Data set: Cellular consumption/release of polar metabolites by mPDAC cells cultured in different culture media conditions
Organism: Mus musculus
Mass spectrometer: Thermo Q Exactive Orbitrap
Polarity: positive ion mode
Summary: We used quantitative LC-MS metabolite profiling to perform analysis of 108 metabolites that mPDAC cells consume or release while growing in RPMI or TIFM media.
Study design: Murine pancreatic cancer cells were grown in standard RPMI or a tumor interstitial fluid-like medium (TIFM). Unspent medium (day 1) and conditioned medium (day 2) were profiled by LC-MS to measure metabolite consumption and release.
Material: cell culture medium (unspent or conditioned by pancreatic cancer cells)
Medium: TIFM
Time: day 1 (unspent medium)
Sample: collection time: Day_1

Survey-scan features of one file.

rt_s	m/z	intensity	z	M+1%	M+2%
10	117.104	4.4e4	-	-	-
22	117.104	4.0e4	-	-	-
28	117.104	3.7e4	-	-	-
55	159.493	3.9e4	-	-	-
58	133.064	4.6e4	-	-	-
60	424.001	4.9e4	-	-	-
68	161.097	8.1e4	-	-	-
69	146.981	2.5e5	-	-	-
77	355.341	8.4e4	-	-	-
77	234.918	6.9e4	-	-	-
84	171.186	9.6e4	-	-	-
91	159.494	3.9e4	-	-	-
92	144.983	6.4e5	-	-	-
92	128.954	4.4e5	-	-	-
94	147.081	7.2e4	-	-	-
94	274.937	4.0e4	-	-	-
95	239.150	5.5e4	-	-	-
102	157.170	3.2e5	-	-	-
105	354.338	3.7e5	-	-	-
106	792.628	4.5e5	-	-	-
107	591.497	5.2e5	-	-	-
107	923.729	4.3e5	-	-	-
107	846.683	4.1e5	-	-	-
107	668.639	3.5e5	-	-	-
108	950.635	7.6e5	1	64	-
108	647.460	5.8e5	-	-	-
108	72.700	3.6e5	-	-	-
108	776.628	2.7e5	-	-	-
108	87.298	2.4e5	-	-	-
109	834.602	8.5e5	1	49	-
109	832.242	8.2e5	-	-	-
109	548.302	7.9e5	1	43	-
109	75.608	7.6e5	-	-	-
109	79.510	7.1e5	-	-	-
109	674.684	7.0e5	-	-	-
109	830.687	6.5e5	-	-	-
109	834.241	5.9e5	-	-	-
109	648.467	5.7e5	-	-	-
109	458.324	5.5e5	-	-	-
109	804.679	5.2e5	-	-	-
109	676.699	5.0e5	-	-	-
109	707.601	4.6e5	-	-	-
109	451.289	4.3e5	-	-	-
109	91.969	3.1e5	-	-	-
109	480.158	2.8e5	-	-	-
109	88.631	2.3e5	-	-	-
111	637.986	8.5e5	-	-	-
111	799.645	8.4e5	-	-	-
111	656.584	7.3e5	-	-	-
111	76.396	7.0e5	-	-	-
111	643.635	6.9e5	-	-	-
111	894.702	6.7e5	-	-	-
111	832.764	6.2e5	-	-	-
111	806.570	5.5e5	-	-	-
111	819.676	5.4e5	-	-	-
111	72.814	5.2e5	-	-	-
111	70.925	4.7e5	-	-	-
111	802.664	4.4e5	-	-	-
111	806.664	4.1e5	-	-	-
111	75.719	3.4e5	-	-	-
111	437.022	3.3e5	-	-	-
111	91.296	3.3e5	-	-	-
111	411.561	3.1e5	-	-	-
111	206.175	3.1e5	-	-	-
111	70.924	3.0e5	-	-	-
111	130.864	2.7e5	-	-	-
112	836.616	9.7e5	-	-	-
112	688.609	8.9e5	-	-	-
112	621.312	8.5e5	-	-	-
112	758.222	8.1e5	1	70	53
112	838.630	7.9e5	1	48	-
112	458.422	6.5e5	-	-	-
112	761.651	6.2e5	-	-	-
112	792.755	5.9e5	-	-	-
112	753.793	5.9e5	-	-	-
112	480.336	5.9e5	-	-	-
112	604.443	5.6e5	-	-	-
112	91.407	5.5e5	-	-	-
112	610.185	5.2e5	-	-	-
112	159.554	5.2e5	-	-	-
112	766.644	4.9e5	-	-	-
112	388.343	4.7e5	-	-	-
112	734.571	4.5e5	-	-	-
112	149.337	4.4e5	-	-	-
112	92.482	4.2e5	-	-	-
112	75.607	4.1e5	-	-	-
112	818.580	4.0e5	-	-	-
112	551.503	3.9e5	-	-	-
112	152.945	3.8e5	-	-	-
112	784.723	3.8e5	-	-	-
112	90.188	3.8e5	-	-	-
112	128.710	3.7e5	-	-	-
112	256.782	3.7e5	-	-	-
112	312.402	3.1e5	-	-	-
112	644.647	3.0e5	-	-	-
112	86.625	2.4e5	-	-	-
113	88.967	9.5e5	-	-	-
113	91.521	9.1e5	-	-	-
113	91.855	9.0e5	-	-	-
113	504.432	8.3e5	-	-	-
113	91.745	7.7e5	-	-	-
113	793.662	7.6e5	-	-	-
113	858.771	7.3e5	-	-	-
113	592.434	6.9e5	-	-	-
113	526.433	6.6e5	-	-	-
113	854.740	6.4e5	-	-	-
113	486.422	6.0e5	-	-	-
113	395.357	5.9e5	-	-	-
113	646.662	5.4e5	-	-	-
113	453.289	5.3e5	-	-	-
113	649.680	4.9e5	-	-	-
113	91.969	4.9e5	-	-	-
113	350.419	4.8e5	-	-	-
113	79.288	4.6e5	-	-	-
113	92.079	4.5e5	-	-	-
113	87.298	4.5e5	-	-	-
113	82.625	4.4e5	-	-	-
113	751.622	4.4e5	-	-	-
113	88.631	4.4e5	-	-	-
113	149.024	4.2e5	-	-	-
113	88.741	4.2e5	-	-	-
113	88.965	4.2e5	-	-	-
113	294.444	3.9e5	-	-	-
113	90.412	3.9e5	-	-	-
113	79.622	3.8e5	-	-	-
113	184.731	3.8e5	-	-	-
113	206.679	3.7e5	-	-	-
113	360.320	3.5e5	-	-	-
113	133.074	3.5e5	-	-	-
113	144.157	3.5e5	-	-	-
113	115.618	3.5e5	-	-	-
113	192.273	3.4e5	-	-	-
113	586.864	3.3e5	-	-	-
113	287.221	3.1e5	-	-	-
113	92.304	3.1e5	-	-	-
113	102.889	3.1e5	-	-	-
113	106.000	3.0e5	-	-	-
113	113.241	3.0e5	-	-	-
113	176.484	3.0e5	-	-	-
113	133.821	2.9e5	-	-	-
113	136.105	2.8e5	-	-	-
113	107.608	2.6e5	-	-	-
113	78.099	2.6e5	-	-	-
114	786.601	9.6e5	-	-	-
114	430.390	9.5e5	-	-	-
114	82.514	7.9e5	-	-	-
114	415.326	7.9e5	-	-	-
114	76.174	7.3e5	-	-	-
114	515.415	7.0e5	-	-	-
114	783.573	6.9e5	-	-	-
114	88.519	6.0e5	-	-	-
114	906.260	5.4e5	-	-	-
114	159.438	5.3e5	-	-	-
114	523.468	5.1e5	-	-	-
114	795.773	5.1e5	-	-	-
114	925.742	5.0e5	-	-	-
114	205.923	4.7e5	-	-	-
114	91.297	4.7e5	-	-	-
114	420.320	4.5e5	-	-	-
114	806.695	4.4e5	-	-	-
114	384.583	4.4e5	-	-	-
114	98.842	4.4e5	-	-	-
114	85.261	4.4e5	-	-	-
114	692.497	4.0e5	-	-	-
114	232.648	3.8e5	-	-	-
114	221.041	3.6e5	-	-	-
114	162.562	3.5e5	-	-	-
114	360.172	3.4e5	-	-	-
114	188.445	3.4e5	-	-	-
114	119.328	3.2e5	-	-	-
114	88.855	2.8e5	-	-	-
114	463.334	2.6e5	-	-	-
114	87.603	2.3e5	-	-	-
115	402.340	8.2e5	-	-	-
115	487.406	7.1e5	-	-	-
115	828.669	6.8e5	-	-	-
115	833.243	6.8e5	-	-	-
115	758.570	6.6e5	-	-	-
115	727.631	6.6e5	-	-	-
115	333.301	5.1e5	-	-	-
115	523.458	4.7e5	-	-	-
115	893.692	4.6e5	-	-	-
115	360.180	4.5e5	-	-	-
115	116.007	4.4e5	-	-	-
115	91.520	4.4e5	-	-	-
115	216.327	4.0e5	-	-	-
115	86.626	3.9e5	-	-	-
115	942.637	3.8e5	-	-	-
115	502.349	3.6e5	-	-	-
115	250.889	3.6e5	-	-	-
115	70.494	3.5e5	-	-	-
115	395.815	3.4e5	-	-	-
115	980.276	3.2e5	-	-	-
115	74.235	3.2e5	-	-	-
115	206.284	3.1e5	-	-	-
115	167.076	2.7e5	-	-	-
115	81.563	2.5e5	-	-	-
115	86.420	2.5e5	-	-	-
116	79.398	9.6e5	-	-	-
116	395.278	9.2e5	-	-	-
116	789.620	8.8e5	-	-	-
116	724.512	7.3e5	-	-	-
116	320.317	6.7e5	-	-	-
116	784.585	6.6e5	-	-	-
116	756.664	6.2e5	-	-	-
116	424.365	5.9e5	-	-	-
116	449.186	5.4e5	-	-	-
116	439.421	5.3e5	-	-	-
116	746.599	4.0e5	-	-	-
116	405.322	4.0e5	-	-	-
116	97.534	3.8e5	-	-	-
116	570.458	3.7e5	-	-	-
116	211.765	3.6e5	-	-	-
116	197.556	3.4e5	-	-	-
116	421.286	3.4e5	-	-	-
116	468.391	3.4e5	-	-	-
116	98.837	3.2e5	-	-	-
116	205.905	3.1e5	-	-	-
116	89.217	2.9e5	-	-	-
116	125.920	2.9e5	-	-	-
117	731.621	9.1e5	-	-	-
117	782.569	8.4e5	-	-	-
117	669.549	6.1e5	-	-	-
117	356.353	5.9e5	-	-	-
117	865.306	5.8e5	-	-	-
117	275.259	5.7e5	-	-	-
117	907.260	5.6e5	-	-	-
117	408.369	5.6e5	-	-	-
117	787.605	5.2e5	-	-	-
117	159.435	5.0e5	-	-	-
117	767.654	4.6e5	-	-	-
117	319.285	4.5e5	-	-	-
117	586.855	4.4e5	-	-	-
117	397.294	4.4e5	-	-	-
117	168.776	4.0e5	-	-	-
117	138.070	3.9e5	-	-	-
117	245.196	3.8e5	-	-	-
117	441.339	3.6e5	-	-	-
117	224.257	3.5e5	-	-	-
117	146.713	3.2e5	-	-	-
117	179.951	3.0e5	-	-	-
117	237.909	3.0e5	-	-	-
117	85.222	2.9e5	-	-	-
119	159.497	8.0e5	-	-	-
119	79.289	7.9e5	-	-	-
119	718.565	7.0e5	-	-	-
119	650.541	6.2e5	-	-	-
119	662.499	4.5e5	-	-	-
119	769.703	4.1e5	-	-	-
119	769.505	3.8e5	-	-	-
119	93.455	2.6e5	-	-	-
120	364.343	7.6e5	-	-	-
120	897.720	6.9e5	-	-	-
120	615.576	6.3e5	-	-	-
120	728.586	5.1e5	-	-	-
120	190.050	4.5e5	-	-	-
120	350.416	4.2e5	-	-	-
120	813.684	4.0e5	-	-	-
120	294.449	3.9e5	-	-	-
120	76.508	3.5e5	-	-	-
120	165.626	3.2e5	-	-	-
121	387.194	8.4e5	-	-	-
121	449.350	7.2e5	-	-	-
121	748.596	7.1e5	-	-	-
121	302.356	5.5e5	-	-	-
121	327.254	5.3e5	-	-	-
121	729.590	5.0e5	-	-	-
121	728.621	3.8e5	-	-	-
121	301.950	3.8e5	-	-	-
121	455.416	3.6e5	-	-	-
121	572.372	3.2e5	-	-	-
121	409.282	2.7e5	-	-	-
121	479.321	2.6e5	-	-	-
122	413.307	7.8e5	-	-	-
122	119.086	6.1e5	-	-	-
122	289.274	4.8e5	-	-	-
122	387.311	4.7e5	-	-	-
122	293.289	4.4e5	-	-	-
122	420.333	2.4e5	-	-	-
122	136.105	2.3e5	-	-	-
123	798.533	5.5e5	-	-	-
123	357.301	4.7e5	-	-	-
123	672.560	4.5e5	-	-	-
123	742.472	4.2e5	-	-	-
123	908.260	3.7e5	-	-	-
123	724.511	2.9e5	-	-	-
123	697.581	2.6e5	-	-	-
124	279.160	9.8e5	-	-	-
124	700.591	7.5e5	-	-	-
124	281.139	5.7e5	-	-	-
124	420.203	5.0e5	-	-	-
124	135.081	4.5e5	-	-	-
124	82.514	4.2e5	-	-	-
124	711.575	4.2e5	-	-	-
124	76.508	3.3e5	-	-	-
124	99.431	2.2e5	-	-	-
126	818.581	6.3e5	-	-	-
126	373.312	5.3e5	-	-	-
126	335.025	4.2e5	-	-	-
126	687.517	3.3e5	-	-	-
126	303.290	2.7e5	-	-	-
126	78.340	1.7e5	-	-	-
127	568.341	6.2e5	-	-	-
127	771.505	5.6e5	-	-	-
127	734.623	5.0e5	-	-	-
127	267.123	3.5e5	-	-	-
127	660.161	2.4e5	-	-	-
128	523.361	8.5e5	-	-	-
128	790.549	7.8e5	1	56	-
128	546.358	5.3e5	1	52	-
128	294.207	3.7e5	-	-	-
128	335.034	3.3e5	-	-	-
128	642.604	2.4e5	-	-	-
128	376.177	2.4e5	-	-	-
128	77.302	2.3e5	-	-	-
128	585.272	2.2e5	-	-	-
128	727.600	1.7e5	-	-	-
128	109.809	1.6e5	-	-	-
129	545.345	7.2e5	-	-	-
129	288.254	5.2e5	-	-	-
129	437.195	5.0e5	-	-	-
129	819.583	3.3e5	-	-	-
129	299.259	2.9e5	-	-	-
129	473.265	2.8e5	-	-	-
129	412.311	2.8e5	-	-	-
129	243.184	2.6e5	-	-	-
129	715.663	2.3e5	-	-	-
130	690.533	8.1e5	-	-	-
130	316.213	7.6e5	-	-	-
130	570.357	5.2e5	-	-	-
130	330.338	3.1e5	-	-	-
130	713.545	3.0e5	-	-	-
130	314.278	2.0e5	-	-	-
130	980.279	1.8e5	-	-	-
131	520.342	9.2e5	1	27	-
131	546.429	9.1e5	-	-	-
131	274.085	3.4e5	-	-	-
131	458.236	2.8e5	-	-	-
131	356.288	2.5e5	-	-	-
131	545.425	2.2e5	-	-	-
131	619.528	2.0e5	-	-	-
131	518.407	2.0e5	-	-	-
131	199.170	1.9e5	-	-	-
131	237.908	1.6e5	-	-	-
131	77.340	1.5e5	-	-	-
133	494.326	9.4e5	1	28	-
133	217.108	3.7e5	-	-	-
133	234.134	3.2e5	-	-	-
133	789.552	2.9e5	-	-	-
133	693.535	2.7e5	-	-	-
133	255.160	2.2e5	-	-	-
133	579.533	1.9e5	-	-	-
133	772.612	1.6e5	-	-	-
134	501.372	4.9e5	-	-	-
134	272.186	3.3e5	-	-	-
134	304.249	3.1e5	-	-	-
134	817.583	2.7e5	-	-	-
134	520.422	2.4e5	-	-	-
134	482.325	2.0e5	-	-	-
134	238.121	1.4e5	-	-	-
134	168.776	1.2e5	-	-	-
134	430.390	1.1e5	-	-	-
135	157.170	3.0e5	-	-	-
135	548.445	2.9e5	-	-	-
135	230.249	2.1e5	-	-	-
135	517.332	1.9e5	-	-	-
136	530.264	2.2e5	-	-	-
136	564.360	1.6e5	-	-	-
136	159.440	1.5e5	-	-	-
136	516.304	1.4e5	-	-	-
137	476.308	4.0e5	-	-	-
137	371.328	3.5e5	-	-	-
137	472.277	2.1e5	-	-	-
137	82.514	2.0e5	-	-	-
137	328.234	1.8e5	-	-	-
137	232.649	1.1e5	-	-	-
138	432.281	6.5e5	1	27	-
138	451.289	5.6e5	-	-	-
138	468.310	3.6e5	-	-	-
138	183.107	2.0e5	-	-	-
138	146.118	1.9e5	-	-	-
138	298.165	1.7e5	-	-	-
138	536.214	1.1e5	-	-	-
138	408.311	1.1e5	-	-	-
138	131.163	9.6e4	-	-	-
140	360.062	3.9e5	-	-	-
140	159.500	2.7e5	-	-	-
140	284.208	2.0e5	-	-	-
140	543.410	1.8e5	-	-	-
140	334.998	1.4e5	-	-	-
140	114.067	1.2e5	-	-	-
141	457.241	2.4e5	-	-	-
141	740.606	2.0e5	-	-	-
141	301.286	9.1e4	-	-	-
142	343.296	6.5e5	-	-	-
142	314.218	2.6e5	-	-	-
142	324.130	2.4e5	-	-	-
142	749.594	2.1e5	-	-	-
142	244.166	1.4e5	-	-	-
142	468.391	1.2e5	-	-	-
